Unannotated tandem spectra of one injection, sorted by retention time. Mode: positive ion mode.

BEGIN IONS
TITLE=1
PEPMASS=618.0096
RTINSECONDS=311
106.072 23
201.087 29
202.093 40
246.071 26
304.146 22
323.014 27
336.165 27
372.822 100
437.199 45
546.926 39
END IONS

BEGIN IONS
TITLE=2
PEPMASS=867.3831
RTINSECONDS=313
74.886 4
437.204 9
439.204 5
451.819 4
453.168 100
454.173 18
455.165 11
456.154 4
553.783 4
651.518 4
END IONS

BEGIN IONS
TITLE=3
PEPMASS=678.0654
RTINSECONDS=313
124.990 42
146.866 40
160.042 47
198.929 41
213.064 42
241.993 45
329.908 41
437.189 100
438.188 51
591.295 40
END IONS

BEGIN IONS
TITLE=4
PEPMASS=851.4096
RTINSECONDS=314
356.712 4
436.919 3
437.193 100
437.268 4
437.493 3
438.141 4
438.197 29
439.194 11
544.117 3
735.838 4
END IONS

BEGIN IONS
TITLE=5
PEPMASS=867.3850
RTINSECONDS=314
74.038 11
324.126 10
369.140 10
407.136 11
437.173 16
453.166 100
453.243 10
453.356 11
454.171 51
455.169 24
END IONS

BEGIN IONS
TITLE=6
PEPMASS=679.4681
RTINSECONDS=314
130.993 51
221.078 46
264.151 54
411.000 74
427.434 48
437.198 100
438.193 47
439.175 47
613.255 46
677.451 63
END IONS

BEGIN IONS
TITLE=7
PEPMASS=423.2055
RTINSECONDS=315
119.084 74
174.996 82
185.011 80
206.080 100
242.928 96
249.983 100
322.152 80
344.360 82
355.217 87
405.166 100
END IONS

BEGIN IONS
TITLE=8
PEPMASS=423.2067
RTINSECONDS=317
125.022 87
164.947 77
171.999 80
226.924 100
275.038 74
288.924 72
294.072 80
294.167 66
318.956 82
379.184 84
END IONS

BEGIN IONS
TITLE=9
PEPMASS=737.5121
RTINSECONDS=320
83.935 71
100.113 100
116.066 88
160.041 73
347.918 71
483.754 88
601.887 83
604.772 75
615.632 86
727.315 71
END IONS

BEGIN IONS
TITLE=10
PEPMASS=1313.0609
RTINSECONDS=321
72.046 8
100.113 100
101.115 28
417.017 9
646.029 41
647.021 40
668.009 20
775.909 8
940.610 8
1108.162 8
END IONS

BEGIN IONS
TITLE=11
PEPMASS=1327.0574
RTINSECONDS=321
121.089 11
135.007 11
277.101 13
319.140 11
437.181 12
634.469 10
646.029 100
647.036 52
685.415 13
685.454 13
END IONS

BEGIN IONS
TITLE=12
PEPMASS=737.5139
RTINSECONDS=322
173.137 88
341.900 88
406.040 88
419.863 86
426.056 88
428.875 90
462.551 88
549.128 100
575.212 88
702.481 86
END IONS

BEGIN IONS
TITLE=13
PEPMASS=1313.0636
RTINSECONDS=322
55.971 23
100.114 63
205.129 20
646.029 61
647.029 100
668.009 51
939.776 21
1079.968 21
1091.662 23
1231.426 21
END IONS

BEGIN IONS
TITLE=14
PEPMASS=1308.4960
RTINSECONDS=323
100.110 13
234.089 10
319.141 9
448.023 13
645.234 11
646.031 100
646.286 10
647.032 37
686.432 9
858.326 13
END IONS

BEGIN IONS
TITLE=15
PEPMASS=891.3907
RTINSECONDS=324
291.273 7
304.115 7
348.877 8
437.191 100
438.195 19
439.206 11
440.225 7
556.217 7
563.223 8
652.697 7
END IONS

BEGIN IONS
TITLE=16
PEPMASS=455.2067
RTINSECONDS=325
121.065 53
143.085 100
149.096 53
162.101 70
163.116 52
167.078 52
181.101 71
189.123 59
196.126 53
236.155 51
END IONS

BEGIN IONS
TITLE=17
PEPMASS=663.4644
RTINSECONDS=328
160.042 44
190.058 37
310.177 36
327.074 40
359.189 36
384.140 43
439.205 74
495.261 100
496.268 52
551.311 49
END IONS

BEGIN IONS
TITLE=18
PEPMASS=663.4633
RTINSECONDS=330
259.182 24
317.135 24
319.144 24
403.153 25
439.203 81
440.200 41
495.256 100
496.267 39
496.298 29
551.314 55
END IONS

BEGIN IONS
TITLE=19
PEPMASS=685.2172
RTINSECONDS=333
160.041 16
160.091 15
162.972 16
224.133 17
267.053 19
313.034 16
354.098 100
355.102 37
356.105 40
494.955 16
END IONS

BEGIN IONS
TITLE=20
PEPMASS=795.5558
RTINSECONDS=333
175.958 77
178.970 73
225.174 100
281.119 68
306.121 68
467.289 75
469.934 70
527.171 68
544.962 90
618.312 67
END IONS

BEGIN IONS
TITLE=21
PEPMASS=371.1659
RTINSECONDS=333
144.098 39
185.133 30
195.093 27
208.074 37
239.077 31
253.099 32
254.077 74
268.094 36
270.076 100
284.094 56
END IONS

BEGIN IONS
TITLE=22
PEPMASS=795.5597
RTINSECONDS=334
310.889 73
353.797 67
375.272 83
428.801 75
465.179 100
516.495 64
536.142 64
538.781 64
676.322 73
766.927 66
END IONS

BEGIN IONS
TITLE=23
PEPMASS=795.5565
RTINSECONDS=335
130.158 72
133.936 69
231.087 55
320.155 58
339.238 52
404.173 53
459.176 56
606.369 53
637.995 100
685.474 58
END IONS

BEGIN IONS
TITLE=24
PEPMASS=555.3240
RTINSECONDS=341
155.054 43
177.021 47
186.921 55
229.923 47
233.097 76
267.141 48
289.152 100
291.181 45
346.990 44
457.790 48
END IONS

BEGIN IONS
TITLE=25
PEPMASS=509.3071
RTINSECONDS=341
129.995 31
233.094 47
234.089 29
243.132 100
245.148 29
255.231 29
289.113 36
289.155 33
409.214 33
410.358 30
END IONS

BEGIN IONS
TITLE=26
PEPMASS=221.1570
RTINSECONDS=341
69.035 52
97.996 79
125.001 62
127.001 52
137.062 64
165.057 82
180.011 86
190.086 67
203.086 91
205.096 100
END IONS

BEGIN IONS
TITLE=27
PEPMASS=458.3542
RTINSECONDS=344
102.056 35
133.083 25
172.190 24
230.138 77
286.200 63
342.264 100
343.264 49
358.251 23
361.279 23
393.308 24
END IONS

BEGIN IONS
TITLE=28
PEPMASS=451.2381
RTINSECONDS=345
123.113 100
146.033 76
193.042 65
251.149 76
337.192 71
352.320 69
359.243 73
370.139 73
376.125 86
426.209 73
END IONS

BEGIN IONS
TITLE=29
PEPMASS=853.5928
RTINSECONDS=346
135.006 82
145.046 80
195.978 86
216.843 78
443.897 80
454.845 80
493.814 92
686.256 100
809.004 92
814.385 80
END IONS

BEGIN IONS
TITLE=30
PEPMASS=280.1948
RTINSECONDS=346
108.081 18
130.925 16
150.092 37
151.097 23
152.104 43
178.124 13
194.080 24
195.085 18
224.124 100
225.131 16
END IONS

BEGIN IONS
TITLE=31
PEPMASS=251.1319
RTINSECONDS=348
98.971 24
103.054 18
105.068 25
107.079 24
133.064 100
134.071 28
149.105 19
206.057 25
237.122 18
249.182 28
END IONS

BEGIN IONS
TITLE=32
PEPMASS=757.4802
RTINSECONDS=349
155.067 25
217.068 22
235.919 22
288.920 24
297.086 28
313.245 23
401.290 21
507.283 22
526.125 22
757.474 100
END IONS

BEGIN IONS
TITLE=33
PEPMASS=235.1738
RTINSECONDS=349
107.050 14
123.043 19
135.080 16
161.100 10
163.073 21
177.087 10
179.107 100
180.107 13
191.100 10
219.137 27
END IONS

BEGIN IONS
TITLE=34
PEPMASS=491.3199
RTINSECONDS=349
98.965 22
148.998 17
184.108 17
233.153 17
257.151 100
258.168 31
259.157 19
272.151 18
275.162 28
308.221 18
END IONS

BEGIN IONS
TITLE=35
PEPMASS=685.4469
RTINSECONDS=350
101.940 100
128.953 60
242.119 67
324.823 60
385.004 89
479.300 70
552.000 74
604.425 79
612.264 66
683.422 63
END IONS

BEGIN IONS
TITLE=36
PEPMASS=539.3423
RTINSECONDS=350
150.963 25
159.093 26
193.066 24
215.079 34
307.139 100
308.151 39
340.180 26
407.192 24
433.500 31
479.307 49
END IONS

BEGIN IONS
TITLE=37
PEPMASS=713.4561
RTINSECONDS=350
179.964 100
236.969 79
327.133 77
328.856 82
364.193 82
404.786 82
465.149 93
480.320 79
625.394 77
711.456 79
END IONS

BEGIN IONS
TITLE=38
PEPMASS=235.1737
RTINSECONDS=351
107.055 59
113.930 39
115.058 51
117.963 45
119.087 64
121.070 59
136.092 55
149.131 51
177.104 42
179.105 100
END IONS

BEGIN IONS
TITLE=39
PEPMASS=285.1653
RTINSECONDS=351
54.974 8
95.049 10
96.051 12
97.008 8
105.070 10
131.087 15
147.119 40
173.037 100
174.038 12
191.047 8
END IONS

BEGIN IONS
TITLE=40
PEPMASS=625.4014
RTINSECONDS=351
122.038 100
152.006 78
171.126 98
186.087 90
236.730 90
262.097 78
275.167 78
477.706 79
578.870 79
621.423 79
END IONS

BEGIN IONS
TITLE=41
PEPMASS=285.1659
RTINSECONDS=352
95.051 41
117.070 9
119.088 16
132.097 17
141.006 11
147.117 61
148.127 9
173.036 100
185.123 11
186.979 11
END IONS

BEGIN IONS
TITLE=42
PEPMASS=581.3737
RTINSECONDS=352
156.077 10
218.069 9
294.215 11
307.141 15
331.186 10
351.055 9
436.888 11
529.403 11
577.181 11
581.366 100
END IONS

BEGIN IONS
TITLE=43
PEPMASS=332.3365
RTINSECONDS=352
90.963 18
91.056 29
91.081 18
127.012 27
155.060 19
219.042 100
240.268 61
275.098 18
277.095 18
314.366 28
END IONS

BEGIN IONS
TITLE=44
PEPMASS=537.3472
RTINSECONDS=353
130.024 69
234.205 74
254.037 76
285.854 79
307.174 100
316.990 96
328.950 72
493.765 79
494.282 82
497.904 72
END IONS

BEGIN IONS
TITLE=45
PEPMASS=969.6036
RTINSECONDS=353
132.985 26
274.158 24
284.882 27
408.856 27
584.708 22
595.149 27
595.737 26
685.433 100
686.439 63
816.874 20
END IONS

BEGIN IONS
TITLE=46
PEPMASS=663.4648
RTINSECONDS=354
383.141 40
384.143 22
439.205 43
495.264 100
496.262 34
497.284 20
551.329 60
552.337 33
607.393 21
608.397 19
END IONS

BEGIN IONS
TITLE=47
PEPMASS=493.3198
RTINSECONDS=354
110.921 11
112.047 10
156.072 12
259.112 11
309.200 12
391.967 12
405.138 11
476.420 11
490.316 11
493.317 100
END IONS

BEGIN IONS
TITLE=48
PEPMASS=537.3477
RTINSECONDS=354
108.061 100
112.045 78
142.063 85
192.108 73
232.277 82
287.150 72
364.087 70
405.178 75
433.930 83
454.917 70
END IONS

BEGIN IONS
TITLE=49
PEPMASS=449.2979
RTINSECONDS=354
107.979 77
189.020 72
215.085 83
226.955 100
236.115 69
318.015 77
331.254 80
365.147 86
378.719 73
439.196 91
END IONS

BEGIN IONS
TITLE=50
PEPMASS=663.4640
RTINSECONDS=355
251.050 31
307.118 32
327.082 33
383.139 79
384.122 31
439.204 100
440.208 41
495.269 71
551.323 50
552.327 23
END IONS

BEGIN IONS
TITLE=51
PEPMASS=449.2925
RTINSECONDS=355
102.070 66
133.978 68
155.062 71
279.067 78
325.045 73
337.171 85
365.144 91
369.149 79
405.162 100
445.214 72
END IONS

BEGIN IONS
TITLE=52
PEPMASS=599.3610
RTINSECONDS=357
225.113 63
266.124 42
303.179 46
321.232 48
365.218 100
412.234 53
482.141 50
505.353 42
513.244 43
579.239 50
END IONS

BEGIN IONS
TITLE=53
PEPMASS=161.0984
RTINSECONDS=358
103.058 44
103.896 21
105.070 54
115.003 27
121.066 40
128.063 37
129.046 22
131.050 100
131.075 23
146.073 34
END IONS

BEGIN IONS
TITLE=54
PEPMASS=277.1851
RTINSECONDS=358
119.919 36
128.061 48
130.077 33
169.104 32
175.117 47
179.108 100
201.123 34
219.136 43
219.158 33
235.168 64
END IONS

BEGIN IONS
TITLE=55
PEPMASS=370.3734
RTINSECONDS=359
100.112 29
101.114 10
142.159 100
143.163 14
161.097 9
185.030 10
202.179 26
203.185 11
290.706 10
333.921 10
END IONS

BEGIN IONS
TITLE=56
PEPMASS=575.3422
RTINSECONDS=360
149.071 39
160.923 45
163.911 52
299.158 81
315.161 100
375.990 44
386.893 49
397.713 42
400.138 45
529.311 40
END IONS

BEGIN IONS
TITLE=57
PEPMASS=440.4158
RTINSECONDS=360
102.090 46
173.102 16
214.085 18
283.265 100
284.267 32
300.288 23
340.318 86
341.317 36
385.344 15
440.414 17
END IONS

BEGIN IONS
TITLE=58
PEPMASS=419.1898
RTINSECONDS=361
107.968 32
137.134 36
155.055 31
172.080 35
244.077 34
287.130 36
306.922 31
332.203 34
339.219 29
419.187 100
END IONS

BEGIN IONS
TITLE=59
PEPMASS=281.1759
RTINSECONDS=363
117.072 24
127.055 20
167.035 20
167.946 20
168.029 100
168.918 22
169.033 25
170.086 20
182.123 22
196.933 21
END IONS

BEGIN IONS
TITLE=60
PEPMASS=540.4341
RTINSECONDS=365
86.061 11
102.092 40
123.114 13
127.927 15
161.070 11
283.262 88
340.320 100
341.329 17
342.319 12
367.349 11
END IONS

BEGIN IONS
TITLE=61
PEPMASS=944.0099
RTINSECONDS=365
107.970 37
226.956 32
286.170 32
359.956 30
621.067 30
685.435 100
686.441 86
688.985 32
703.199 31
716.163 31
END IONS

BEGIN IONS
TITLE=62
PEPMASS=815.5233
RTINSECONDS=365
223.925 34
284.107 26
399.207 26
422.126 34
456.727 27
464.261 30
466.683 30
652.499 29
729.391 28
815.512 100
END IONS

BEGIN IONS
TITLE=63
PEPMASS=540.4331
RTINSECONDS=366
102.070 14
102.092 18
110.096 12
123.114 15
124.129 12
128.109 16
283.264 96
284.266 25
340.321 100
341.327 24
END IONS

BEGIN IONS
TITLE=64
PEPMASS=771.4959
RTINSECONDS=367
118.062 16
156.075 15
217.092 14
229.103 17
232.924 14
327.937 15
444.156 13
650.670 18
739.583 14
771.486 100
END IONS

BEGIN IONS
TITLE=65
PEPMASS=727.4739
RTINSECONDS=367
153.105 13
172.072 13
200.115 14
301.145 21
394.987 13
435.869 13
641.358 24
685.432 100
686.450 45
687.451 14
END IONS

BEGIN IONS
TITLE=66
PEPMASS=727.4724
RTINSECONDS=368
187.093 12
200.107 12
428.851 15
601.317 11
605.453 13
641.358 18
670.476 12
685.432 100
686.436 64
687.438 34
END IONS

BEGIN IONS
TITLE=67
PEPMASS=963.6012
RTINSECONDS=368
158.965 6
226.158 5
245.077 6
301.140 23
302.136 11
685.435 100
686.106 8
686.431 59
687.439 28
688.455 6
END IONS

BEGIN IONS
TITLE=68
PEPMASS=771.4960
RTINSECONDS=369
155.065 49
243.133 45
336.071 35
438.804 34
467.216 50
471.221 41
472.821 39
634.255 43
682.943 36
771.494 100
END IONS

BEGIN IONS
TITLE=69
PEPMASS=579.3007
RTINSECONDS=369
234.192 9
239.134 9
299.923 9
301.140 100
302.064 9
302.142 39
302.898 12
332.951 9
426.796 10
577.373 9
END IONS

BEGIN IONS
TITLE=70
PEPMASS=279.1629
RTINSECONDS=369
80.964 5
102.056 3
121.028 20
121.151 4
134.910 4
149.024 100
150.026 13
150.055 4
152.002 4
190.078 4
END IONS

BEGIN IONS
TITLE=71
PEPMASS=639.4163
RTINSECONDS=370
156.075 6
169.083 4
199.090 9
217.062 4
243.146 5
301.142 6
303.145 7
553.293 8
554.298 4
639.410 100
END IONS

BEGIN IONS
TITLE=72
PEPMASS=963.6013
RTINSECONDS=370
294.707 9
301.139 30
545.794 9
684.734 9
685.435 100
686.433 46
687.447 15
688.452 9
695.278 10
924.028 7
END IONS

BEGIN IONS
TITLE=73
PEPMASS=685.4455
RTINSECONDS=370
133.087 16
199.100 15
238.089 15
331.174 21
437.179 17
513.975 14
558.806 14
597.337 14
630.776 14
683.433 100
END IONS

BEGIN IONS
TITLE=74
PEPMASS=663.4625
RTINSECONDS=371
251.047 14
327.078 25
383.141 49
384.142 16
439.203 67
440.204 17
495.262 100
496.265 30
551.329 45
607.388 23
END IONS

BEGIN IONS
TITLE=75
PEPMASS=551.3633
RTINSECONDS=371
105.072 58
117.956 100
127.037 59
170.086 93
171.061 54
184.102 58
405.158 54
421.288 54
465.243 78
489.510 58
END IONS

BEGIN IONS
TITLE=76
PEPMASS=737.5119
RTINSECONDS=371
151.881 77
244.852 92
339.340 100
391.073 92
393.217 66
394.343 80
398.822 63
402.754 83
533.698 63
593.727 81
END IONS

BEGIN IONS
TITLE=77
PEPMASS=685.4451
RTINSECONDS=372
202.099 56
214.112 84
271.125 51
340.335 51
354.095 48
410.141 53
423.231 49
599.590 51
602.357 48
683.432 100
END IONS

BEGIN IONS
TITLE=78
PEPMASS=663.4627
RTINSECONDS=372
327.079 30
383.135 48
384.141 17
439.201 73
440.208 26
495.263 100
496.266 32
551.327 64
607.391 27
608.388 15
END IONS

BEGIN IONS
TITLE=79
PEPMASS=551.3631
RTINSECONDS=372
140.084 45
156.071 43
186.081 45
199.091 75
217.092 47
271.145 45
432.072 44
465.238 100
494.273 46
498.535 55
END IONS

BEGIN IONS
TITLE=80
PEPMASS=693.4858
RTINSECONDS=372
181.117 78
220.938 72
247.091 76
261.891 84
371.174 81
380.406 93
394.027 81
419.179 100
448.192 97
608.759 76
END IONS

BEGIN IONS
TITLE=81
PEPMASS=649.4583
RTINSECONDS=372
161.996 6
270.984 6
275.121 6
319.162 7
319.194 5
456.804 5
482.260 5
519.331 5
544.084 5
649.449 100
END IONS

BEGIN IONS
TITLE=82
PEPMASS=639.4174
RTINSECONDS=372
174.057 83
184.117 80
195.152 97
200.107 83
287.164 92
306.181 80
315.769 85
331.254 77
359.224 78
515.691 100
END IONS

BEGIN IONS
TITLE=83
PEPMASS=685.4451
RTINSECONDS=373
222.280 55
289.892 49
304.910 42
339.128 51
387.147 41
609.470 42
624.235 43
667.871 42
675.629 48
683.437 100
END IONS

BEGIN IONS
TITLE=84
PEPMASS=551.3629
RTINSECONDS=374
112.902 74
124.020 68
155.067 79
187.112 71
201.057 74
202.077 68
305.175 86
425.217 78
465.247 100
467.147 68
END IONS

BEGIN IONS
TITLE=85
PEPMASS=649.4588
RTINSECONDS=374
294.130 56
313.192 72
351.107 71
371.162 100
374.159 78
416.741 64
442.878 60
452.132 68
484.529 64
647.447 67
END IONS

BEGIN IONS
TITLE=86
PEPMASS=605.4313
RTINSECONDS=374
273.137 7
315.193 32
327.937 6
329.113 5
349.163 8
437.232 7
521.783 7
537.530 5
543.504 5
605.424 100
END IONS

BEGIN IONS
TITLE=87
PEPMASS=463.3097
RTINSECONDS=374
127.034 16
168.044 17
192.807 17
193.102 15
240.108 15
242.116 18
302.157 15
309.305 16
337.168 22
463.304 100
END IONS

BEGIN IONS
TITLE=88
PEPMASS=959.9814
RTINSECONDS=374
278.967 28
301.148 40
323.214 37
371.157 33
536.340 29
551.341 28
630.221 26
676.214 26
685.432 100
686.434 76
END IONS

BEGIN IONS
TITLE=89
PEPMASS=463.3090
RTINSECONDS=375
95.084 8
147.112 9
219.193 9
222.966 9
225.055 9
324.185 10
339.230 8
423.423 10
437.190 9
463.303 100
END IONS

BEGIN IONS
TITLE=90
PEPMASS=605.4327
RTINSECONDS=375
191.102 10
203.136 12
244.974 11
271.157 11
315.188 31
330.066 11
364.851 13
492.703 13
584.452 10
605.424 100
END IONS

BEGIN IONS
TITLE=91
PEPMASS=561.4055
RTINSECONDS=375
139.005 4
310.907 4
373.278 5
391.203 4
394.207 5
405.154 4
424.698 5
459.227 5
559.187 5
561.398 100
END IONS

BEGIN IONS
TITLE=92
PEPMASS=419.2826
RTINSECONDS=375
106.111 100
142.044 80
158.962 77
174.096 72
200.093 79
220.953 75
292.143 79
307.156 79
335.163 75
396.159 95
END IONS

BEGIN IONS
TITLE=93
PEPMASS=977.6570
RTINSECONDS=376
148.123 14
363.146 19
533.744 15
581.665 17
588.506 16
623.648 15
640.490 15
685.424 100
686.445 38
769.161 16
END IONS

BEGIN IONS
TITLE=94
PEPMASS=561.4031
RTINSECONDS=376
119.083 10
197.108 11
216.933 11
289.159 10
307.693 9
398.392 10
409.146 11
441.367 10
505.325 9
561.395 100
END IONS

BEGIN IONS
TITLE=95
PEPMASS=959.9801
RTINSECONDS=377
221.036 36
295.152 35
297.225 32
298.343 34
301.144 81
474.813 34
651.533 34
685.429 100
686.425 57
764.542 38
END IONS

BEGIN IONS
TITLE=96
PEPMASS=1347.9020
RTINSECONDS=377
129.988 6
214.079 5
418.299 6
419.427 6
685.432 100
686.431 40
687.441 14
707.692 8
751.162 7
859.312 6
END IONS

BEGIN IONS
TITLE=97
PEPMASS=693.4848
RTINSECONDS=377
185.070 71
206.992 70
210.093 63
261.102 100
386.842 70
472.206 70
564.489 63
595.105 76
622.267 70
633.358 73
END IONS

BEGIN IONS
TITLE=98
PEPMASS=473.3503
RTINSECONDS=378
138.133 74
141.016 71
145.091 83
244.989 78
308.141 89
325.832 100
348.260 72
354.059 95
367.040 80
466.063 74
END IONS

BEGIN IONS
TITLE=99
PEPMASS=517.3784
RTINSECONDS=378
159.917 63
177.029 100
226.919 63
239.125 83
261.109 74
350.976 75
436.447 63
472.989 69
482.739 63
499.766 63
END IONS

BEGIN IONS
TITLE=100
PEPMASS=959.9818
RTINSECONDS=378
220.935 22
295.155 21
301.134 32
303.151 26
612.225 26
668.756 26
685.435 100
686.444 67
687.430 30
704.244 23
END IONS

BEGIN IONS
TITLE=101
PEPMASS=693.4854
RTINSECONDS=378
165.060 18
301.124 15
362.861 14
460.866 18
524.861 15
564.385 12
598.966 18
608.586 13
690.458 14
693.475 100
END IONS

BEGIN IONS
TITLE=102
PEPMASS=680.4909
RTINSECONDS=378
129.037 39
296.174 38
375.118 42
386.983 41
439.200 76
465.866 44
495.262 100
551.328 72
607.375 73
608.393 44
END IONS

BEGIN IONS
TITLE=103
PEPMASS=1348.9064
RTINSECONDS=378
350.273 5
371.162 6
430.154 5
685.435 100
686.432 42
687.450 14
688.676 6
820.091 7
907.981 7
1021.613 6
END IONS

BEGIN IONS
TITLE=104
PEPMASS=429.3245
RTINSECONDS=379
99.047 13
158.962 12
197.002 10
209.799 10
279.066 12
311.286 10
325.235 12
343.669 11
401.237 12
429.320 100
END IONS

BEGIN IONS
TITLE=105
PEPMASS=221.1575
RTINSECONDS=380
72.034 38
105.070 72
109.103 96
111.081 100
121.067 47
133.102 51
135.078 88
141.932 35
162.142 37
205.097 39
END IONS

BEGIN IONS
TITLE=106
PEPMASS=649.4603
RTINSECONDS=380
120.947 88
278.880 80
297.862 58
373.151 65
377.160 57
379.209 86
380.215 65
478.694 61
502.336 100
647.445 96
END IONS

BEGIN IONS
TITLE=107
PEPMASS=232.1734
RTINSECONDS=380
129.073 12
162.092 12
174.120 13
184.109 19
196.982 12
201.119 15
202.123 30
216.139 75
217.147 57
232.170 100
END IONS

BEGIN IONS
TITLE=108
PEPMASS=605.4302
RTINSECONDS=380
121.092 79
129.990 100
291.181 88
309.074 83
322.202 92
337.093 83
379.211 79
382.988 85
416.242 96
560.755 88
END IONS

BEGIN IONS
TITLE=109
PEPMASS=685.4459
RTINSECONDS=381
157.126 73
241.900 63
246.093 80
432.895 71
515.623 61
553.331 81
590.642 80
679.768 63
682.428 63
683.431 100
END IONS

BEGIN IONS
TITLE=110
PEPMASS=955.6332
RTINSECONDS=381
132.984 5
293.167 16
422.347 5
440.026 5
631.561 4
685.433 100
686.436 45
687.437 15
687.976 6
703.434 5
END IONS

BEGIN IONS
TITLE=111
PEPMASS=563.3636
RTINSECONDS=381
151.041 11
184.984 8
202.807 9
293.177 21
294.179 10
310.195 8
320.921 8
411.173 9
561.396 100
563.371 14
END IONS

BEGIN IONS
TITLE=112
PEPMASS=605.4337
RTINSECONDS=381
158.912 100
171.006 70
295.185 100
323.898 92
328.009 72
330.059 87
354.093 77
369.974 77
385.141 77
581.329 98
END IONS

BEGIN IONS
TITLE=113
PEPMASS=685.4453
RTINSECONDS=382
137.050 72
189.080 86
354.291 73
368.200 86
380.740 100
497.280 75
510.812 95
550.841 81
681.295 81
683.885 78
END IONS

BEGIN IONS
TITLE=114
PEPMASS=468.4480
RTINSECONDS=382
102.093 10
109.100 7
184.166 8
311.293 100
312.296 37
328.321 31
368.351 80
369.359 40
394.356 10
468.442 13
END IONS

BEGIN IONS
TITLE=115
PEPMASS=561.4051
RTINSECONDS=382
199.901 98
204.887 80
259.135 96
295.182 100
348.925 78
368.811 80
475.026 84
493.340 78
500.073 91
556.301 82
END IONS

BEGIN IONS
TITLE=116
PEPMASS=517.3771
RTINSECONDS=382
138.007 71
145.103 85
237.021 76
263.126 70
277.138 76
395.312 67
469.550 71
476.150 74
503.462 77
515.365 100
END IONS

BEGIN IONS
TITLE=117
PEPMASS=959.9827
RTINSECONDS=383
293.192 27
297.241 67
299.207 30
360.987 25
374.294 31
440.231 26
500.287 24
685.437 100
686.429 74
942.964 24
END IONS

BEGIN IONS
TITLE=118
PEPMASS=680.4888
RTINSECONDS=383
383.144 35
439.204 34
440.214 41
495.261 100
496.256 39
551.315 53
552.329 30
608.369 41
608.404 39
609.465 31
END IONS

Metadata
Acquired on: maXis
Run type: standard
Extract: methanol
Dose: 10 µM
Data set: NIH Pharmacologically Active Library
Accession: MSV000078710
